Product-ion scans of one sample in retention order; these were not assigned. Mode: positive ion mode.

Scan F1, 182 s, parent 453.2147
393.212 22
394.217 5
451.219 100
453.214 51

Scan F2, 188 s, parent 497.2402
249.117 6
437.244 5
495.246 65
497.241 100

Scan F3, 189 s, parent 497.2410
249.119 5
437.242 14
495.246 100
497.241 82

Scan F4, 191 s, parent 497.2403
151.041 24
169.053 6
181.050 9
185.087 6
207.108 5
249.120 6
251.130 6
267.159 24
291.122 9
337.110 8
437.242 14
495.152 5
495.246 100
497.242 27

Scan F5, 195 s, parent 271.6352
139.053 24
145.019 25
161.065 57
163.030 67
181.041 45
183.080 36
189.045 35
205.093 19
207.057 100
225.068 27
227.107 32
233.072 49
249.122 47
251.083 94

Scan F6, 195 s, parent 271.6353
139.052 28
148.059 21
161.067 44
163.029 70
174.074 20
181.040 47
183.080 36
189.046 24
205.092 23
207.057 92
227.109 32
233.070 42
249.120 34
251.084 100

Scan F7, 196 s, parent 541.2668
181.053 9
337.107 6
481.267 11
539.273 100
541.267 85

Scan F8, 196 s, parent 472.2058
157.082 6
158.087 5
171.093 8
247.086 6
261.113 5
275.084 9
390.232 9
408.237 4
426.199 6
454.191 33
455.201 10
469.237 4
469.282 10
472.206 100

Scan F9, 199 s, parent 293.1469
139.052 50
161.067 33
163.029 27
181.040 26
183.081 17
196.088 18
207.056 57
225.068 18
233.072 41
249.120 23
251.083 71
271.134 48
277.099 42
293.147 100

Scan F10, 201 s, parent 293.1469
139.052 70
161.065 39
163.029 38
181.041 24
183.078 25
189.045 24
205.092 29
207.057 48
233.072 55
249.119 27
251.083 43
271.134 52
277.099 60
293.146 100

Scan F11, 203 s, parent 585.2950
267.159 100
268.164 86
269.163 12
287.081 8
305.090 5
337.110 12
338.111 12
583.216 5
583.299 62
585.297 22

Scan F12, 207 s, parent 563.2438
245.072 11
247.098 14
263.083 22
267.160 4
301.099 33
302.101 6
319.110 100
320.113 18
321.118 5
337.110 5
563.245 7

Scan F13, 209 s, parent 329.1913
89.061 14
105.035 23
133.088 13
149.062 100
177.116 7
209.118 6
229.075 5
245.073 4

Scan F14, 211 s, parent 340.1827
89.062 10
105.033 100
163.076 97
164.082 14
181.050 23
189.044 11
193.134 13
207.060 11
245.072 15
245.107 9
321.175 12
337.671 21
338.112 31
338.169 18

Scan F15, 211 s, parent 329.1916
105.034 25
140.070 56
141.076 5
149.031 6
149.062 100
150.064 6
159.069 6
245.072 7
327.188 5
327.218 7

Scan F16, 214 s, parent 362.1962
89.056 16
105.035 100
133.086 25
163.077 91
164.083 20
183.080 20
227.063 17
233.079 15
245.073 19
337.673 18
342.177 22
359.688 30
360.189 24
362.197 67

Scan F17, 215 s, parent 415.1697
171.034 5
189.045 6
209.052 6
227.061 28
245.073 84
246.077 8
263.084 100
264.088 12
281.093 5
415.171 6

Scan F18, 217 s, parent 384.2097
89.060 14
107.049 6
133.090 7
159.002 8
174.076 7
177.117 12
251.084 9
267.062 7
277.103 7
365.199 8
381.201 15
381.699 10
382.201 13
384.209 100

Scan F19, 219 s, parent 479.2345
107.050 100
108.054 10
131.053 5
133.066 27
134.070 4
145.067 8
147.083 23
149.061 9
161.098 11
173.062 6
187.116 31
188.116 5
233.081 6
281.156 20

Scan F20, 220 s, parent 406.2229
89.060 9
133.086 19
149.061 5
177.114 5
181.042 6
207.055 6
218.099 8
233.075 9
251.079 6
257.053 7
391.208 6
403.215 19
403.714 24
406.220 100

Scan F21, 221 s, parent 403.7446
89.058 39
102.071 30
105.035 42
133.086 85
144.079 36
177.114 90
196.087 28
207.058 43
230.139 40
233.078 56
251.085 51
277.099 63
285.072 36
381.197 100

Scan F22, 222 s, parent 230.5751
77.039 7
95.050 9
105.035 100
106.038 11
149.062 56
150.065 8
160.994 14
163.030 8
179.005 33
197.015 69
198.019 6
215.025 98
216.029 9

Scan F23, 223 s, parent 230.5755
77.040 6
95.050 13
105.035 100
106.039 11
119.001 5
149.062 57
150.066 7
160.993 13
163.030 5
179.004 34
197.015 64
198.019 5
215.025 95
216.029 10

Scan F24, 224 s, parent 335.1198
105.035 75
106.037 8
149.062 29
160.993 9
163.031 20
179.005 16
181.041 16
197.015 45
207.057 11
215.026 61
225.069 11
230.074 100
267.058 34
285.069 51

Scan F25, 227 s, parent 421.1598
105.035 24
149.062 100
150.064 9
211.072 8
211.100 14
212.100 5
215.025 6
229.077 28
247.088 69
248.091 12
285.067 4
421.158 16

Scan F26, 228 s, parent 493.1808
151.040 4
197.016 5
215.027 8
267.060 11
273.104 5
281.142 6
283.091 24
285.068 15
301.100 100
302.105 14
303.036 8
319.111 28
320.115 7

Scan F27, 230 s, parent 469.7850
89.061 52
131.084 15
133.087 48
144.078 16
177.115 31
215.026 13
251.088 13
261.111 42
267.122 15
275.086 18
284.142 16
308.213 14
467.264 100
468.269 19

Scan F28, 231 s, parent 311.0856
92.051 14
105.035 5
108.045 34
149.062 9
154.063 12
155.071 9
156.013 44
156.079 100
157.081 7
173.061 10
218.026 8
230.084 5
245.107 11
311.085 21

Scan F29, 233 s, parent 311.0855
92.050 17
108.045 37
141.055 4
149.062 8
154.063 10
155.070 7
156.014 40
156.079 100
157.082 7
173.061 8
218.027 7
230.084 4
245.106 9
311.085 20

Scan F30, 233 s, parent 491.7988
89.061 72
102.069 49
133.087 100
134.093 33
166.092 32
177.112 97
233.078 39
263.082 31
301.100 35
303.138 48
355.073 47
489.267 52

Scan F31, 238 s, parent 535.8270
89.062 36
133.089 86
144.078 36
166.091 46
177.114 28
233.080 23
277.100 28
323.149 26
323.183 22
325.126 27
333.069 38
337.109 100
347.172 25
533.277 52

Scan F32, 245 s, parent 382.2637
123.082 4
149.105 4
262.221 10
290.215 59
291.218 10
308.231 13
382.265 100

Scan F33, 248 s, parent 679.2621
337.111 53
338.113 12
365.143 100
365.202 5
366.146 21

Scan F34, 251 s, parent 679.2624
337.110 55
338.110 13
365.143 100
365.199 6
366.145 25

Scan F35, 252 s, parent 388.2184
125.099 89
217.077 94
227.135 87
247.094 97
388.220 100

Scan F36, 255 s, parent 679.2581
335.188 5
337.111 47
338.110 12
363.184 4
365.142 100
365.195 4
366.146 22
367.218 5

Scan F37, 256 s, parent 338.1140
163.076 19
253.078 18
271.093 26
336.159 19
336.194 100
338.112 71

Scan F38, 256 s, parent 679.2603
335.188 6
337.109 63
338.116 12
365.143 100
366.145 20
367.152 4

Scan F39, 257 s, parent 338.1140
119.088 14
139.040 18
215.029 18
335.196 59
336.190 100
338.116 70

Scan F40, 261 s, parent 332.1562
105.035 20
149.062 100
150.065 10
209.121 6

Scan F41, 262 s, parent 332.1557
105.034 18
149.062 100
150.065 7
209.121 4

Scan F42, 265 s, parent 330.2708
105.034 26
109.102 5
144.140 31
149.062 100
150.065 7
209.122 4

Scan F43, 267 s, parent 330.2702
105.035 25
144.141 17
149.062 100
150.067 6
166.124 4
184.137 7

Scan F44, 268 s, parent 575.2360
261.115 31
262.117 5
337.111 100
338.115 18
365.143 17
366.146 4

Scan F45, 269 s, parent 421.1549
95.086 2
121.106 2
147.123 2
149.134 3
155.106 2
159.125 2
180.993 3
199.103 2
229.148 3
233.080 2
269.183 4
277.222 2
419.249 14
421.154 100

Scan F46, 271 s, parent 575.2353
261.115 43
262.118 6
337.112 100
338.114 21

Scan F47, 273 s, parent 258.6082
95.050 4
105.035 100
106.040 10
160.993 6
163.078 38
179.006 11
197.017 23
215.027 33

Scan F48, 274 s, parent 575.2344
261.115 42
262.119 7
337.111 100
338.115 21

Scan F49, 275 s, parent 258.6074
105.035 100
106.038 11
123.082 14
151.080 6
160.995 6
163.078 54
164.082 7
179.008 7
197.016 25
215.028 40

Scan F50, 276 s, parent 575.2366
261.115 54
262.120 7
337.112 100
338.115 24

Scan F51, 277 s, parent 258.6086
95.050 5
105.035 100
106.039 9
160.995 13
163.079 43
164.081 6
179.005 23
197.017 46
215.027 67
216.031 7
233.038 6

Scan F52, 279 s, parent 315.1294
105.035 34
149.062 100
150.065 10

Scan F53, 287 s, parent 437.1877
175.119 7
235.138 21
317.141 7
377.163 22
378.168 7
435.172 100
435.251 16
435.279 22
437.186 11

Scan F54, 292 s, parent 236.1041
105.036 29
131.004 12
153.025 21
155.042 13
163.079 21
171.035 18
183.038 13
189.046 56
193.042 9
201.050 18
207.058 29
209.058 15
227.064 100
228.058 9

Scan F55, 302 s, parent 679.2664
337.111 47
338.114 9
351.218 13
353.233 8
365.144 100
366.147 21
367.145 5
387.218 5
677.410 4

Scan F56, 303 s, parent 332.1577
105.036 26
149.062 100
150.066 10

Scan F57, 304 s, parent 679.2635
337.111 54
338.113 10
351.222 6
353.236 7
365.145 100
366.149 20
387.217 5

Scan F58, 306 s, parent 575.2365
261.115 47
262.122 12
337.112 100
338.112 13
365.143 23
366.153 5
573.309 5

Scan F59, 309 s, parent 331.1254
105.036 28
121.030 20
149.063 100
150.067 10
165.058 28

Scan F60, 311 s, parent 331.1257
105.035 26
121.031 14
149.063 100
150.066 6
165.059 13

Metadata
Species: Homo sapiens
Mass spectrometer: maXis
Preparation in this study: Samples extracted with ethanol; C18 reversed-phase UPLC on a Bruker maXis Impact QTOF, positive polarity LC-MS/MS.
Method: C18 RP-UPLC maXis Impact positive mode
Clinical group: healthy late preterm infant
Material: skin swab
